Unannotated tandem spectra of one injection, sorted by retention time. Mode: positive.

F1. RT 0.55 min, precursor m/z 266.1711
+++, > 30 %: m/z 123.0426; 222.1116
++, 10–30 %: m/z 112.1118; 136.0603; 137.0565
+, ≤ 10 %: m/z 81.0422; 84.0805; 113.0684; 113.1187; 117.0335; 120.0818; 122.0709; 124.0481; 135.0445; 144.0469; 145.0248; 145.0439; 152.0549; 163.0430; 165.0548; 177.0626; 202.9702; 223.1160

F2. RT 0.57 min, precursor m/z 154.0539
+++, > 30 %: m/z 108.0433
++, 10–30 %: m/z 80.0500; 136.0393
+, ≤ 10 %: m/z 109.0473; 124.0732

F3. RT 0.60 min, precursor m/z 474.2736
+++, > 30 %: m/z 222.1125
++, 10–30 %: m/z 123.0433; 165.0544; 223.1157
+, ≤ 10 %: m/z 224.1182; 236.1257; 293.1863; 456.2563; 457.2320

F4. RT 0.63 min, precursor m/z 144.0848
+++, > 30 %: m/z 115.0536; 117.0555
++, 10–30 %: m/z 91.0528; 103.0486; 116.0553; 118.0633; 128.0589; 129.0501; 141.0574; 142.0632
+, ≤ 10 %: m/z 127.0542

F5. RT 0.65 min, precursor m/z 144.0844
+++, > 30 %: m/z 91.0533; 115.0530; 116.0580; 117.0579; 142.0652
++, 10–30 %: m/z 90.0467; 127.0538; 128.0507
+, ≤ 10 %: m/z 89.0402; 102.0439; 103.0526; 118.0584; 119.0681; 126.0468; 129.0534; 133.9313; 134.0556; 141.0596

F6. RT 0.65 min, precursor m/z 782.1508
+++, > 30 %: m/z 144.0798
++, 10–30 %: m/z 145.0833; 622.0291
+, ≤ 10 %: m/z 161.1066; 623.0232

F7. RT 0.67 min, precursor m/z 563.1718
+++, > 30 %: m/z 107.0472; 139.0400; 147.0442; 231.0655; 243.0668; 273.0757; 287.0532
++, 10–30 %: m/z 119.0473; 123.0432; 145.0637; 148.0466; 151.0383; 167.0351; 171.0451; 187.0719; 189.0531; 213.0567; 227.0694; 255.0666; 256.0719; 257.0413; 257.0807; 275.0528; 285.0743; 288.0589; 299.0575; 393.0976; 409.0945

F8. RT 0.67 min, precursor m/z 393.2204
+++, > 30 %: m/z 109.0771; 139.0346; 143.0372; 144.0820; 149.0217; 153.0219; 165.0522; 176.1058; 180.1192; 191.0712; 223.0601; 237.1392; 275.0590; 290.9742; 311.0720; 347.1800
++, 10–30 %: m/z 116.0728; 188.9938; 209.0525; 224.0705; 253.1195; 263.0748

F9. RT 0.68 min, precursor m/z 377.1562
+++, > 30 %: m/z 243.0873
++, 10–30 %: m/z 172.0867; 216.0781
+, ≤ 10 %: m/z 86.0921; 94.0541; 120.0780; 127.0378; 133.1041; 133.9697; 134.0593; 172.0162; 173.0920; 187.0833; 198.0631; 200.0798; 215.0977; 217.0802; 229.0874; 244.0428; 244.0899; 251.9362; 257.0483; 268.0627; 335.1634; 355.1897; 359.1311; 373.9638; 375.1954

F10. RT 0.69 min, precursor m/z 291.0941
+++, > 30 %: m/z 123.0428; 139.0388; 147.0433
++, 10–30 %: m/z 161.0579; 179.0714; 207.0636
+, ≤ 10 %: m/z 95.0446; 111.0444; 115.0580; 119.0477; 124.0466; 127.0386; 131.0490; 135.0461; 137.0199; 140.0439; 143.0466; 144.0508; 144.0815; 145.0509; 151.0427; 151.0757; 162.0634; 163.0403; 165.0595; 169.0481; 189.0557; 202.1105

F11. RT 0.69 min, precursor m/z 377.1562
+++, > 30 %: m/z 172.0898; 243.0880
++, 10–30 %: m/z 145.0741; 216.0745; 244.0928; 333.1549
+, ≤ 10 %: m/z 115.9610; 130.0010; 130.0885; 144.0761; 156.9913; 185.0870; 198.0687; 221.1046; 243.0511; 271.9337; 297.1043; 335.1694; 337.1768; 350.9518; 355.1898; 359.1326

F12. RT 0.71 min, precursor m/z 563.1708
+++, > 30 %: m/z 107.0482; 119.0484; 139.0381; 147.0429; 189.0549; 231.0646; 255.0658; 273.0760; 275.0547; 287.0553
++, 10–30 %: m/z 123.0428; 145.0629; 151.0382; 167.0336; 171.0432; 179.0341; 191.0333; 227.0685; 233.0462; 243.0652; 245.0467; 245.0803; 257.0445; 285.0755; 291.0870; 299.0530; 393.0963; 409.0899

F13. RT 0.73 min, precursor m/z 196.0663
+++, > 30 %: m/z 108.0429; 136.0389
++, 10–30 %: m/z 80.0471; 107.0481; 137.0411; 178.0493
+, ≤ 10 %: m/z 109.0446; 110.0580; 135.0134; 135.0440; 150.0515; 154.0531; 186.9291

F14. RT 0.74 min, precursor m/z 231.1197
+++, > 30 %: m/z 143.0727; 158.0960
++, 10–30 %: m/z 118.0635; 130.0652; 144.0803; 154.0656; 156.0793; 168.0806
+, ≤ 10 %: m/z 115.0533; 131.0665; 140.0893; 146.0565; 147.0636; 155.0623; 157.0888; 159.0989; 167.0717; 169.0902; 170.0589; 170.0956; 172.0792; 186.0907; 188.0706; 195.0951; 206.9781; 213.0953; 214.0796; 216.0838

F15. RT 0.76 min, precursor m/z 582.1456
+++, > 30 %: m/z 123.0429; 139.0381; 231.0643; 257.0443; 285.0705; 287.0551; 288.0591; 295.0599; 409.1093; 431.0759; 433.0872
++, 10–30 %: m/z 127.0396; 147.0463; 167.0301; 203.0721; 232.0713; 234.0416; 243.0180; 255.0245; 258.0403; 273.0835; 291.0865; 297.0478; 313.0722; 347.0545; 410.0985; 449.0689; 558.0189

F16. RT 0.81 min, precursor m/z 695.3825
+++, > 30 %: m/z 222.1117; 293.1867
++, 10–30 %: m/z 457.2403; 531.3196
+, ≤ 10 %: m/z 221.1322; 223.1131; 257.0477; 273.0758; 299.0695; 463.0043; 465.5511; 499.0314; 693.3329

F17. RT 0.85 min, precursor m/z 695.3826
+++, > 30 %: m/z 222.1125; 293.1875
++, 10–30 %: m/z 223.1154; 531.3222
+, ≤ 10 %: m/z 110.0559; 123.0422; 165.0592; 221.1287; 236.1341; 293.1280; 294.1522; 294.1880; 457.2380; 458.2259; 474.2616; 513.3145; 532.3421; 539.9935; 622.0302; 677.3535; 678.3489; 693.3480

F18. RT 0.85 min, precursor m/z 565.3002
+++, > 30 %: m/z 107.0480; 119.0477; 147.0440; 191.0333; 231.0628; 255.0648; 287.0550
++, 10–30 %: m/z 123.0426; 139.0348; 145.0619; 148.0475; 151.0392; 152.0402; 167.0308; 171.0409; 189.0554; 199.0786; 233.0446; 243.0621; 245.0859; 257.0433; 273.0737; 275.0548; 285.0805; 291.0817; 393.1024; 409.0944; 410.1031

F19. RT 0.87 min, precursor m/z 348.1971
+++, > 30 %: m/z 123.0434; 222.1133
++, 10–30 %: m/z 165.0540; 202.1068; 223.1127; 293.1840
+, ≤ 10 %: m/z 99.0444; 111.0420; 112.1141; 123.1186; 124.0333; 124.0489; 137.0616; 145.0478; 147.1118; 167.1032; 216.1261; 221.1309

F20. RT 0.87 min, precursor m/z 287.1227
+++, > 30 %: m/z 172.0863; 173.1063; 216.0782; 243.0884
++, 10–30 %: m/z 170.0660; 198.0654; 200.0814; 216.1114; 244.0977
+, ≤ 10 %: m/z 107.0519; 124.0377; 130.0661; 145.0750; 147.0916; 157.0548; 171.0932; 174.1056; 176.0944; 189.1062; 199.1071; 201.0929; 218.0769; 226.0953; 245.0799; 280.9501

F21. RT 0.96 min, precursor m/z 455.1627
+++, > 30 %: m/z 199.0747
++, 10–30 %: m/z 107.0485; 200.0787; 239.0714
+, ≤ 10 %: m/z 181.0675; 184.0981; 199.0345; 240.0768; 251.0725; 255.0653; 348.0754; 349.1113; 361.1045

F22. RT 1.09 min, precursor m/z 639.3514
+++, > 30 %: m/z 222.1102; 602.0235
++, 10–30 %: m/z 150.0903; 219.1500; 293.1862; 457.2746; 538.0087; 582.0197
+, ≤ 10 %: m/z 125.9964; 163.0446; 192.1663; 223.1129; 291.1808; 294.1871; 385.2281; 387.0872; 455.9894; 540.0178; 562.0000; 599.9428; 603.0303; 617.9819; 619.9501; 621.3175

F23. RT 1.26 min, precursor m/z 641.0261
+++, > 30 %: m/z 602.0254
++, 10–30 %: m/z 222.1139; 518.0154; 539.9991; 603.0307; 637.9868
+, ≤ 10 %: m/z 123.0171; 145.0986; 167.0802; 291.1675; 293.1847; 339.2268; 373.9632; 393.9727; 435.9936; 455.9943; 475.9989; 477.9811; 538.0059; 542.0126; 582.0112; 619.9630; 622.3514; 639.3484

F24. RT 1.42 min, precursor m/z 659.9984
+++, > 30 %: m/z 657.3670; 658.3728
++, 10–30 %: m/z 602.0332
+, ≤ 10 %: m/z 329.2063; 337.2065; 355.1901; 603.0410; 657.2247; 657.2613

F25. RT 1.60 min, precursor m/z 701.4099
+++, > 30 %: m/z 644.0051
++, 10–30 %: m/z 131.0191; 167.0667; 233.0745; 519.9833; 573.1086; 602.0314; 645.0087

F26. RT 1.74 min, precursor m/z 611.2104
+++, > 30 %: m/z 303.0859
++, 10–30 %: m/z 177.0534; 304.0907
+, ≤ 10 %: m/z 129.0574; 147.0452; 153.0202; 171.0280; 179.0349; 195.0342; 219.0278; 263.0575; 264.0561; 304.0504; 305.0993; 367.1029; 413.1130; 414.1128

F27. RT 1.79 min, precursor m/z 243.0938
+++, > 30 %: m/z 145.0757; 170.0697; 172.0868; 198.0663; 216.0760
++, 10–30 %: m/z 130.0643; 157.0627; 173.0909; 199.0713; 200.0838; 217.0789
+, ≤ 10 %: m/z 91.0519; 101.0379; 103.0524; 132.9614; 143.0621; 146.0802; 155.0475; 156.0558; 171.0776; 182.0685; 183.0435; 190.1008; 197.0871; 201.0807; 209.1341; 218.0918; 227.0336

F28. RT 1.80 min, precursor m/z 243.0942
+++, > 30 %: m/z 170.0709; 172.0861; 198.0661; 216.0774
++, 10–30 %: m/z 130.0637; 145.0745; 173.0888; 199.0691; 217.0810
+, ≤ 10 %: m/z 103.0545; 116.0468; 118.0618; 131.0695; 155.0508; 157.0630; 158.0685; 171.0753; 190.0981; 197.0833; 199.0437; 200.0811; 225.0790

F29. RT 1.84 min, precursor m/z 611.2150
+++, > 30 %: m/z 301.0715; 303.0871
++, 10–30 %: m/z 153.0185; 177.0533; 304.0903
+, ≤ 10 %: m/z 98.9738; 163.0387; 243.0847; 302.0755; 315.0793; 350.9922; 369.1020

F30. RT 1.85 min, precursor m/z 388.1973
+++, > 30 %: m/z 133.0632; 191.0704
++, 10–30 %: m/z 179.0675; 192.0717; 353.1430
+, ≤ 10 %: m/z 107.0472; 133.9680; 137.0247; 137.0683; 139.0383; 146.0587; 151.0378; 163.0748; 173.0587; 176.0540; 203.0797; 215.0745; 221.1009; 250.1198; 273.0182; 311.1377; 330.0097; 336.1140

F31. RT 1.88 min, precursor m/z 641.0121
+++, > 30 %: m/z 602.0224
++, 10–30 %: m/z 518.0078; 603.0151; 617.9752
+, ≤ 10 %: m/z 147.0488; 170.0794; 209.1017; 309.9509; 339.2217; 455.9940; 477.9937; 540.0176; 561.9211; 562.0041; 582.0094; 630.9838; 639.2923; 639.3541; 641.0095

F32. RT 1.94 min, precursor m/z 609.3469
+++, > 30 %: m/z 222.1124
++, 10–30 %: m/z 223.1177; 293.1902; 371.1972
+, ≤ 10 %: m/z 123.0436; 135.0927; 136.0682; 137.1093; 147.0899; 165.0549; 207.1491; 221.1232; 224.1178; 294.1814; 301.0728; 372.1929; 388.2250; 427.2747; 489.1992; 591.3075

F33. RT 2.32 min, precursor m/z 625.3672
+++, > 30 %: m/z 622.0292
++, 10–30 %: m/z 540.0072; 623.0322
+, ≤ 10 %: m/z 222.1129; 393.9696; 413.9755; 415.9749; 455.9882; 475.9937; 477.9902; 541.0107; 558.0180; 623.3442

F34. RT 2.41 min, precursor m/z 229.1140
+++, > 30 %: m/z 159.0901; 186.1005
++, 10–30 %: m/z 171.0773; 174.1056; 187.1031; 201.1143
+, ≤ 10 %: m/z 116.0520; 118.0621; 123.0393; 128.9372; 132.0777; 136.9546; 157.0770; 174.0666; 186.0671; 201.0898

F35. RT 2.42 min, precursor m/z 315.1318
+++, > 30 %: m/z 107.0476; 123.0434; 133.0641; 145.0639; 149.0600; 161.0589
++, 10–30 %: m/z 105.0685; 108.0532; 121.0642; 134.0686; 146.0675; 150.0620; 165.0555; 175.0776; 236.0849; 261.0919; 264.0776; 279.1013
+, ≤ 10 %: m/z 103.0517; 105.0514; 124.0454; 159.0811; 177.0544; 233.1001; 234.1038; 237.0889; 247.0849; 251.1078

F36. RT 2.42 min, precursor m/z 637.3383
+++, > 30 %: m/z 344.1719
++, 10–30 %: m/z 343.1670; 345.1779; 512.2347; 602.0124
+, ≤ 10 %: m/z 133.0600; 150.0616; 156.0755; 275.0896; 301.1003; 320.2007; 330.0470; 337.1995; 341.1681; 343.0771; 371.0825; 372.0755; 434.1226; 435.0775; 468.2529; 469.2549; 470.2623; 512.1379; 513.2369; 562.0248; 603.0102; 622.0277

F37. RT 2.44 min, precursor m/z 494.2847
+++, > 30 %: m/z 107.0436; 133.0642; 137.0592; 177.1105; 203.0501; 218.1021; 221.1353; 243.1184; 247.0941; 277.0983; 339.2148; 365.1482; 391.1934; 430.1465; 479.0538; 491.2581; 492.2450; 492.7601

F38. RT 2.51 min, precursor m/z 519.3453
+++, > 30 %: m/z 131.0845; 147.1162; 159.1178; 173.1320; 175.1484; 187.1481; 189.1287; 191.1420; 201.1629; 235.1306
++, 10–30 %: m/z 119.0839; 133.0994; 145.0998; 161.0984; 163.1452; 185.1318; 188.1527; 199.1498; 203.1437; 207.1384; 221.1524; 231.1384; 391.2974; 409.3096; 437.3005; 455.3144; 456.3172; 516.7810

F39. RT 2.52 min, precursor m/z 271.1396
+++, > 30 %: m/z 107.0484; 131.0485; 178.0782; 179.0840; 207.0804; 225.0928
++, 10–30 %: m/z 103.0508; 121.0281; 121.0660; 141.0684; 145.0681; 169.0647; 170.0726; 180.0902; 181.0649; 182.0703; 195.0808; 197.1001; 208.0892; 209.0889; 210.0709; 211.0722; 212.0823; 223.0686; 224.0862; 226.0964
+, ≤ 10 %: m/z 133.0621; 220.0876

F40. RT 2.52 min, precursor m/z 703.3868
+++, > 30 %: m/z 541.3132; 542.3131; 582.0153; 602.0209; 644.0182
++, 10–30 %: m/z 185.0394; 323.1323; 516.2096; 622.0297; 623.0301

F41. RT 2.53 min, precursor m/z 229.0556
+++, > 30 %: m/z 128.0607; 157.0644; 185.0594
++, 10–30 %: m/z 129.0676; 139.0528; 158.0675; 184.0510
+, ≤ 10 %: m/z 103.0516; 115.0520; 116.0531; 127.0525; 130.0720; 131.0484; 140.0558; 145.0649; 155.0616; 167.0488; 168.0570; 171.0434; 173.0587; 186.0636; 195.0548; 200.0494

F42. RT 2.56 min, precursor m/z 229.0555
+++, > 30 %: m/z 128.0610; 157.0643; 185.0591
++, 10–30 %: m/z 129.0682; 131.0493; 139.0535; 155.0580; 158.0684; 184.0520
+, ≤ 10 %: m/z 103.0534; 115.0506; 127.0537; 130.0731; 140.0570; 145.0647; 168.0558; 173.0598; 183.0444; 186.0621; 195.0561; 200.0467

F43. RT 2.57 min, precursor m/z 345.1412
+++, > 30 %: m/z 163.0745; 175.0764
++, 10–30 %: m/z 107.0462; 123.0436; 137.0597; 309.1114
+, ≤ 10 %: m/z 91.0494; 105.0318; 119.0500; 120.0819; 133.0650; 135.0780; 157.0637; 161.0607; 164.0829; 168.1686; 173.0982; 204.0743; 214.9434; 277.0834; 278.0910; 281.1276; 294.0922; 315.0533

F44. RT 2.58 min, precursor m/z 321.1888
+++, > 30 %: m/z 108.0796; 136.0753; 150.0907; 168.1010
++, 10–30 %: m/z 126.0909; 178.0855; 196.0951
+, ≤ 10 %: m/z 83.0863; 86.0948; 98.9751; 105.0668; 108.0460; 109.0840; 122.0944; 134.0934; 137.0778; 149.0838; 151.0941; 154.0694; 161.1114; 169.1043; 174.1007; 194.1187; 197.0504; 228.0407; 233.1604; 275.1784; 285.1637

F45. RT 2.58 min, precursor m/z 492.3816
+++, > 30 %: m/z 474.3582; 475.3617
++, 10–30 %: m/z 128.0701
+, ≤ 10 %: m/z 299.2353; 476.3628

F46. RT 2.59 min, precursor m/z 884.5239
+++, > 30 %: m/z 111.0453; 253.2010; 265.1322; 272.2084; 343.1664; 349.2188; 431.1547; 574.1291; 656.4139; 710.2130; 858.3574; 866.4896

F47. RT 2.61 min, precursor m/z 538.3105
+++, > 30 %: m/z 133.0830; 177.1102
++, 10–30 %: m/z 87.0291; 89.0602; 107.0474; 120.0795; 123.1219; 134.0911; 137.0639; 155.0628; 163.0032; 166.0903; 180.1458; 183.0773; 199.0896; 221.1364; 239.0776; 241.0850; 260.0875; 283.1700; 331.1725; 347.1440; 509.1666; 525.2869; 535.2752; 535.7872; 536.2999; 536.7992

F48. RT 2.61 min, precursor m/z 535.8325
+++, > 30 %: m/z 89.0576; 133.0877; 177.1094; 251.0792
++, 10–30 %: m/z 163.0437; 164.0332; 180.1024; 181.0468; 207.0594; 221.1351; 222.0712; 261.0462; 277.0984; 283.1679; 284.1805; 331.1715; 347.1750; 363.0874; 378.1508; 435.2180; 463.2231; 497.2195; 507.2810; 513.7817; 524.2768

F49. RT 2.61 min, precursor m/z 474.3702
+++, > 30 %: m/z 128.0687; 471.2747
++, 10–30 %: m/z 140.1088; 145.0979; 147.1158; 171.1149; 180.0973; 189.0400; 281.2259; 293.1447; 345.1769; 346.1494; 346.1857; 398.3385; 456.3577; 457.3539; 472.2414
+, ≤ 10 %: m/z 84.0882; 100.0760; 175.0272; 271.1713; 294.1071; 347.1940; 398.1668; 431.1010

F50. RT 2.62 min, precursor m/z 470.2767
+++, > 30 %: m/z 345.1815
++, 10–30 %: m/z 166.0858; 344.1717; 346.1835
+, ≤ 10 %: m/z 126.0922; 133.0635; 137.0541; 178.0849; 180.1048; 272.1485; 283.1058; 285.1588; 347.1835

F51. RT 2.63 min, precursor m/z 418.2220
+++, > 30 %: m/z 294.1368
++, 10–30 %: m/z 235.1212; 295.1367
+, ≤ 10 %: m/z 105.0728; 120.0818; 144.0836; 164.0674; 234.1188; 249.1418; 253.1371; 293.1273; 337.2038

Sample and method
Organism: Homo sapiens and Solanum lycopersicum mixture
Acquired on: maXis
Extract: 70/30 methanol/water, SPE Oasis HLB
Serum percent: 0
Material: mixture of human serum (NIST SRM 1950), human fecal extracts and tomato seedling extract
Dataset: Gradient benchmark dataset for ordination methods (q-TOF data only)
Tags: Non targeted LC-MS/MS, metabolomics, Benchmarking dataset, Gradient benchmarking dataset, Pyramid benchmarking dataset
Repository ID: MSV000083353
